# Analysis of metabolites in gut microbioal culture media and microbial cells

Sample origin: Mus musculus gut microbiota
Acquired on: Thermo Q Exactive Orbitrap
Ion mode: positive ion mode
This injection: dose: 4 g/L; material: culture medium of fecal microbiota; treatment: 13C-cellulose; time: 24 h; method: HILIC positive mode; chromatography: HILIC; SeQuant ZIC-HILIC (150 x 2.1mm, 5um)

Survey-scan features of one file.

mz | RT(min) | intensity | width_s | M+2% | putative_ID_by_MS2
226.0199 | 8.89 | 7.9e7 | 9 | 9 |
232.1111 | 8.89 | 2.3e7 | 9 | 9 |
89.1078 | 8.89 | 1.2e7 | 16 | - |
173.1647 | 8.91 | 1.0e7 | 17 | 5 | C9H21N2O+
156.0767 | 8.94 | 2.0e7 | 7 | - | C6H10N3O2+
90.0554 | 8.94 | 1.2e7 | 4 | - |
90.0555 | 8.98 | 6.6e7 | 6 | - |
134.0812 | 9.01 | 1.3e7 | 6 | 9 |
92.0621 | 9.03 | 1.6e7 | 9 | - |
129.0659 | 9.06 | 1.2e7 | 7 | - | C5H9N2O2+
145.0971 | 9.06 | 7.6e6 | 9 | - |
90.0555 | 9.10 | 6.2e7 | 6 | - |
100.0761 | 9.13 | 7.7e6 | 29 | - |
217.1293 | 9.15 | 6.1e6 | 14 | 18 |
260.9995 | 9.20 | 3.2e7 | 11 | 9 | C8H9N2O4S2+
148.0967 | 9.20 | 6.3e6 | 10 | - |
148.0603 | 9.22 | 1.7e7 | 6 | - |
120.0656 | 9.22 | 1.7e7 | 11 | 5 |
190.0708 | 9.22 | 8.7e6 | 13 | 18 | C7H12NO5+
524.2197 | 9.22 | 6.9e6 | 14 | - |
262.6136 | 9.25 | 1.9e7 | 13 | - |
130.0499 | 9.25 | 1.7e7 | 19 | 2 |
189.1232 | 9.25 | 1.0e7 | 14 | - |
101.0601 | 9.27 | 2.2e7 | 9 | - | C5H9O2+
483.2552 | 9.27 | 1.4e7 | 20 | 3 | C21H35N6O7+
146.0923 | 9.27 | 9.0e6 | 6 | - |
148.0966 | 9.27 | 7.5e6 | 9 | 6 |
119.0900 | 9.27 | 6.5e6 | 9 | - |
100.0760 | 9.34 | 3.4e7 | 7 | - |
148.0602 | 9.36 | 2.7e7 | 11 | 2 | C5H9NO4 [M+H]+
74.0971 | 9.39 | 9.1e6 | 7 | - |
319.0952 | 9.39 | 8.1e6 | 13 | 5 |
146.0922 | 9.41 | 2.8e7 | 11 | - |
548.2009 | 9.41 | 2.1e7 | 19 | 4 |
665.2794 | 9.44 | 1.1e7 | 14 | 8 |
101.0600 | 9.46 | 1.6e8 | 9 | - | C5H9O2+
100.0761 | 9.46 | 1.1e8 | 7 | - |
90.0554 | 9.48 | 7.0e6 | 7 | - |
101.0600 | 9.56 | 3.1e8 | 6 | - |
118.0818 | 9.56 | 1.3e7 | 6 | - |
90.0554 | 9.56 | 8.3e6 | 14 | 7 |
104.0709 | 9.58 | 6.7e6 | 19 | - |
102.0633 | 9.65 | 2.4e7 | 20 | - |
118.0821 | 9.65 | 1.7e7 | 20 | - |
83.0497 | 9.65 | 8.4e6 | 11 | - | C5H7O+
118.0917 | 9.67 | 1.7e7 | 13 | 27 |
118.0523 | 9.67 | 7.0e6 | 10 | - |
118.0929 | 9.67 | 6.0e6 | 11 | 79 |
118.0864 | 9.72 | 2.6e9 | 21 | - |
101.0601 | 9.72 | 4.4e8 | 16 | - | C5H9O2+
100.0761 | 9.72 | 3.4e8 | 17 | - |
119.0896 | 9.72 | 1.6e8 | 21 | - |
537.2213 | 9.77 | 3.3e7 | 16 | - |
118.0898 | 9.77 | 1.4e7 | 19 | - |
118.0515 | 9.77 | 6.2e6 | 9 | - |
420.1426 | 9.79 | 4.8e7 | 14 | 4 | C16H26N3O8S+
100.0761 | 9.82 | 2.5e8 | 4 | - |
72.0815 | 9.89 | 1.2e7 | 17 | - |
192.0323 | 9.96 | 6.6e7 | 10 | 5 | C6H10NO4S+
206.0116 | 9.96 | 1.2e7 | 10 | 4 | C6H8NO5S+
72.0815 | 9.96 | 1.2e7 | 7 | - |
146.0270 | 9.96 | 6.1e6 | 20 | - | C5H8NO2S+
74.0971 | 9.98 | 1.0e7 | 16 | - |
119.0900 | 9.98 | 9.9e6 | 6 | - |
118.0616 | 9.98 | 9.0e6 | 10 | 8 |
134.0811 | 9.98 | 8.9e6 | 9 | - | C5H12NO3+
176.1028 | 10.03 | 1.9e7 | 11 | 1 | Citrulline, C6H13N3O3 [M+H]+
159.0763 | 10.03 | 1.2e7 | 13 | 1 |
244.1401 | 10.13 | 6.5e6 | 14 | - |
148.1331 | 10.17 | 1.5e7 | 24 | - |
277.1389 | 10.25 | 1.1e7 | 13 | 2 |
100.0761 | 10.27 | 3.0e7 | 27 | - |
101.0601 | 10.27 | 2.1e7 | 6 | - |
159.1491 | 10.29 | 2.4e7 | 26 | - | C8H19N2O+
161.1557 | 10.29 | 7.6e6 | 24 | - |
134.0811 | 10.36 | 1.7e7 | 13 | 1 | C5H12NO3+
188.0010 | 10.41 | 7.5e6 | 46 | 5 | C6H6NO4S+
126.0009 | 10.44 | 1.4e7 | 11 | 4 | C5H4NOS+
144.0113 | 10.44 | 1.4e7 | 11 | 4 |
72.0815 | 10.44 | 1.3e7 | 23 | - |
74.0971 | 10.44 | 1.2e7 | 30 | - |
89.1078 | 10.44 | 6.8e6 | 13 | - |
269.1351 | 10.46 | 6.9e6 | 13 | - |
253.1178 | 10.53 | 6.8e6 | 9 | - | C12H17N2O4+
74.0971 | 10.63 | 1.1e7 | 11 | - |
132.0114 | 10.65 | 7.7e6 | 13 | 4 |
178.0167 | 10.67 | 1.4e7 | 13 | 5 | C5H8NO4S+
235.0380 | 10.70 | 6.1e6 | 11 | - | C7H11N2O5S+
392.1114 | 10.75 | 4.1e7 | 11 | 4 | C14H22N3O8S+
100.0761 | 10.75 | 1.4e7 | 13 | - |
247.1397 | 11.10 | 6.6e6 | 13 | - | C9H19N4O4+
100.0761 | 11.18 | 1.1e7 | 14 | - |
106.0688 | 11.20 | 1.1e7 | 21 | 5 | C4H12NS+
89.0425 | 11.22 | 1.4e7 | 14 | 5 |
130.1137 | 11.32 | 1.5e7 | 9 | - |
72.0815 | 11.32 | 7.8e6 | 7 | - |
74.0971 | 11.37 | 1.2e7 | 9 | - |
145.1334 | 11.39 | 2.7e8 | 21 | - |
128.1070 | 11.39 | 5.6e7 | 21 | 30 | C7H14NO+
147.1400 | 11.41 | 8.3e7 | 23 | - |
148.1433 | 11.41 | 2.2e7 | 21 | - |
129.1103 | 11.41 | 6.2e6 | 20 | - |
100.0761 | 11.46 | 1.1e7 | 26 | - |
72.0815 | 11.46 | 9.3e6 | 17 | - |
131.1173 | 11.46 | 5.9e6 | 21 | - | C6H15N2O+
74.0971 | 11.68 | 2.0e7 | 21 | - |
321.0745 | 11.70 | 1.3e7 | 10 | 5 | C11H17N2O7S+
395.9724 | 11.70 | 9.1e6 | 24 | 21 |
72.0815 | 11.72 | 9.4e6 | 11 | - |
74.0971 | 11.82 | 1.8e7 | 17 | - |
416.9904 | 11.82 | 8.2e6 | 13 | 17 |
72.0815 | 11.89 | 8.4e6 | 6 | - |
226.1546 | 11.96 | 5.2e7 | 27 | 1 | C11H20N3O2+
72.0815 | 11.99 | 9.2e6 | 27 | - |
100.0761 | 12.01 | 9.6e6 | 16 | - |
392.0315 | 12.11 | 1.1e7 | 13 | 18 |
364.0003 | 12.15 | 2.8e7 | 11 | 18 |
240.9653 | 12.15 | 1.8e7 | 11 | 13 |
100.0761 | 12.18 | 8.3e6 | 16 | - |
195.1126 | 12.25 | 6.4e6 | 23 | - |
212.1390 | 12.27 | 7.2e7 | 24 | - | C10H18N3O2+
74.0971 | 12.27 | 1.6e7 | 20 | - |
385.0184 | 12.30 | 2.9e7 | 11 | 11 |
132.1212 | 12.30 | 7.3e6 | 6 | - |
74.0971 | 12.34 | 1.9e7 | 10 | - |
100.0760 | 12.34 | 1.2e7 | 13 | - |
74.0971 | 12.49 | 1.7e7 | 20 | - |
115.0949 | 12.53 | 1.7e7 | 14 | - |
72.0815 | 12.56 | 1.8e7 | 14 | - |
118.0864 | 12.56 | 8.5e6 | 24 | - |
131.1179 | 12.65 | 1.2e9 | 17 | - |
72.0815 | 12.65 | 2.1e7 | 9 | - |
131.1230 | 12.72 | 1.1e7 | 34 | - |
133.1244 | 12.75 | 5.1e8 | 38 | - |
114.0915 | 12.75 | 3.1e8 | 20 | - |
116.0982 | 12.75 | 1.3e8 | 21 | - |
132.1211 | 12.75 | 1.2e8 | 38 | - |
134.1277 | 12.75 | 2.3e7 | 37 | - |
131.1220 | 12.75 | 9.4e6 | 36 | - |
131.1126 | 12.77 | 9.7e6 | 26 | - |
100.0762 | 12.82 | 8.0e6 | 10 | - |
131.1135 | 12.84 | 7.4e6 | 20 | - |
114.0915 | 12.91 | 3.1e8 | 17 | - |
116.0982 | 12.91 | 1.3e8 | 17 | - |
100.0760 | 12.91 | 1.2e7 | 11 | - |
131.1131 | 12.91 | 9.3e6 | 30 | - |
132.1150 | 13.03 | 7.7e6 | 10 | - |
100.0760 | 13.06 | 1.0e7 | 29 | - |
118.0864 | 13.13 | 6.5e6 | 4 | - |
74.0971 | 13.15 | 1.9e7 | 23 | - |
115.0950 | 13.15 | 8.8e6 | 11 | - |
74.0971 | 13.27 | 2.7e7 | 13 | - |
89.1078 | 13.27 | 6.1e6 | 11 | - | C4H13N2+
89.1078 | 13.41 | 6.6e6 | 7 | - |
72.0815 | 13.49 | 1.3e7 | 11 | - |
114.0916 | 13.53 | 9.9e6 | 20 | - | C6H12NO+
74.0971 | 13.58 | 3.0e7 | 26 | 4 |
72.0815 | 13.58 | 1.6e7 | 6 | - |
144.0807 | 13.58 | 1.1e7 | 37 | - |
100.0761 | 13.58 | 9.4e6 | 7 | - |
100.0761 | 13.70 | 8.2e6 | 10 | - |
89.1078 | 13.70 | 6.9e6 | 13 | - |
86.0970 | 13.75 | 6.2e6 | 9 | - |
72.0816 | 13.80 | 1.1e7 | 7 | - |
100.0761 | 13.87 | 8.2e6 | 10 | - |
144.0807 | 13.87 | 7.1e6 | 16 | - |
86.0970 | 13.89 | 1.3e7 | 20 | - | C5H12N+
114.0916 | 14.01 | 9.7e6 | 24 | - | C6H12NO+
72.0815 | 14.04 | 1.6e7 | 17 | - |
89.1078 | 14.04 | 7.0e6 | 6 | - |
200.1391 | 14.06 | 2.2e7 | 32 | - | C9H18N3O2+
72.0815 | 14.13 | 2.6e7 | 7 | - |
254.1607 | 14.18 | 1.1e7 | 53 | - |
86.0970 | 14.18 | 7.2e6 | 14 | - | C5H12N+
100.0761 | 14.27 | 7.3e6 | 7 | - |
72.0815 | 14.30 | 5.9e7 | 9 | - |
89.1078 | 14.30 | 6.9e6 | 23 | - |
203.1500 | 14.32 | 6.6e6 | 19 | - | C8H18N4O2 [M+H]+
72.0815 | 14.44 | 9.4e7 | 7 | - |
257.0983 | 14.51 | 7.7e6 | 13 | 8 |
72.0815 | 14.58 | 8.4e7 | 22 | - |
230.1496 | 14.61 | 2.0e7 | 19 | 1 | C10H20N3O3+
118.0864 | 14.66 | 1.1e7 | 168 | - |
74.0972 | 14.75 | 2.2e7 | 6 | - |
74.0971 | 14.80 | 2.8e7 | 6 | - |
89.1079 | 14.85 | 6.7e6 | 9 | - |
74.0971 | 14.87 | 3.2e7 | 11 | - |
100.0761 | 15.01 | 7.1e6 | 6 | - |
89.1078 | 15.04 | 6.7e6 | 22 | - |
131.1179 | 15.11 | 6.1e6 | 6 | - | C6H15N2O+
257.1603 | 15.16 | 8.1e6 | 23 | - | C11H21N4O3+
100.0761 | 15.16 | 6.4e6 | 9 | - |
74.0971 | 15.28 | 3.1e7 | 24 | - |
100.0761 | 15.28 | 7.1e6 | 6 | - |
89.1078 | 15.33 | 6.6e6 | 11 | - |
266.1607 | 15.35 | 1.7e7 | 22 | - |
186.1235 | 15.44 | 2.9e7 | 17 | - | C8H16N3O2+
72.0815 | 15.44 | 1.4e7 | 11 | - |
100.0761 | 15.49 | 6.8e6 | 13 | - |
74.0971 | 15.56 | 3.1e7 | 19 | - |
